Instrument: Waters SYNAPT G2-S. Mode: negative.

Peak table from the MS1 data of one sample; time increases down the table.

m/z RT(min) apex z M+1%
508.808 0.30 2.5e2 - -
173.057 0.78 2.9e3 - -
160.061 0.86 3.3e3 - -
187.025 0.86 3.3e3 - -
111.020 0.86 3.1e3 - -
218.067 0.86 2.8e3 - -
208.029 0.86 2.2e3 - -
610.060 0.86 2.1e3 - -
764.192 0.86 1.6e3 - -
347.040 0.86 1.3e3 - -
337.078 0.86 1.2e3 - -
308.099 0.86 9.9e2 - -
103.004 0.86 9.0e2 - -
369.046 0.86 7.1e2 - -
133.051 0.92 2.6e3 - -
134.895 0.92 2.0e3 - -
124.040 0.92 1.9e3 - -
310.969 1.00 3.2e3 - -
200.057 1.00 2.8e3 - -
253.048 1.00 2.7e3 - -
317.052 1.00 1.8e3 - -
254.034 1.00 1.4e3 - -
156.067 1.00 7.8e2 - -
241.045 1.00 6.2e2 - -
359.073 1.06 2.9e3 - -
232.029 1.06 2.5e3 - -
295.060 1.06 2.0e3 - -
295.104 1.06 2.0e3 - -
128.072 1.06 1.5e3 - -
172.062 1.06 1.5e3 - -
346.056 1.12 3.2e3 - -
279.018 1.12 2.5e3 - -
162.023 1.12 2.4e3 - -
212.005 1.12 1.8e3 - -
314.877 1.12 1.7e3 - -
167.882 1.12 7.5e2 - -
296.948 1.21 3.2e3 - -
230.997 1.21 3.2e3 - -
425.040 1.21 2.9e3 - -
130.087 1.21 1.4e3 - -
335.046 1.21 1.3e3 - -
176.917 1.21 1.3e3 - -
346.814 1.21 1.1e3 - -
249.836 1.21 6.5e2 - -
314.865 1.27 3.5e3 - -
367.035 1.27 2.5e3 - -
137.024 1.27 2.3e3 - -
643.139 1.27 1.8e3 - -
367.789 1.27 1.6e3 - -
217.909 1.27 1.6e3 - -
499.017 1.27 8.1e2 - -
292.896 1.27 7.4e2 - -
466.768 1.27 5.7e2 - -
141.019 1.35 3.3e3 - -
216.088 1.35 2.2e3 - -
611.044 1.35 2.0e3 - -
403.017 1.35 1.9e3 - -
266.035 1.35 1.6e3 - -
244.999 1.35 1.5e3 - -
338.946 1.35 1.1e3 - -
152.917 1.35 1.1e3 - -
368.805 1.35 1.1e3 - -
434.820 1.35 1.1e3 - -
254.856 1.35 1.0e3 - -
238.879 1.35 9.7e2 - -
218.915 1.35 8.8e2 - -
179.882 1.35 8.4e2 - -
136.940 1.35 8.2e2 - -
265.093 1.41 3.2e3 - -
451.935 1.41 2.9e3 - -
439.076 1.41 2.6e3 - -
488.755 1.41 2.5e3 - -
323.038 1.41 2.0e3 - -
450.793 1.41 1.5e3 - -
196.885 1.41 1.4e3 - -
322.022 1.41 1.4e3 - -
338.855 1.41 1.3e3 - -
232.083 1.41 1.2e3 - -
740.099 1.41 9.7e2 - -
270.109 1.49 3.3e3 - -
763.181 1.49 2.7e3 - -
234.881 1.49 1.6e3 - -
287.831 1.49 1.3e3 - -
608.705 1.49 1.3e3 - -
248.024 1.49 1.2e3 - -
594.727 1.49 5.8e2 - -
195.051 1.55 3.1e3 - -
234.008 1.55 2.5e3 - -
648.085 1.55 2.2e3 - -
238.892 1.55 1.8e3 - -
358.841 1.55 1.6e3 - -
374.813 1.55 1.6e3 - -
389.770 1.55 1.5e3 - -
231.992 1.55 1.5e3 - -
592.730 1.55 1.4e3 - -
270.829 1.55 1.4e3 - -
405.745 1.55 1.1e3 - -
458.806 1.55 9.9e2 - -
576.758 1.55 9.8e2 - -
180.913 1.55 8.9e2 - -
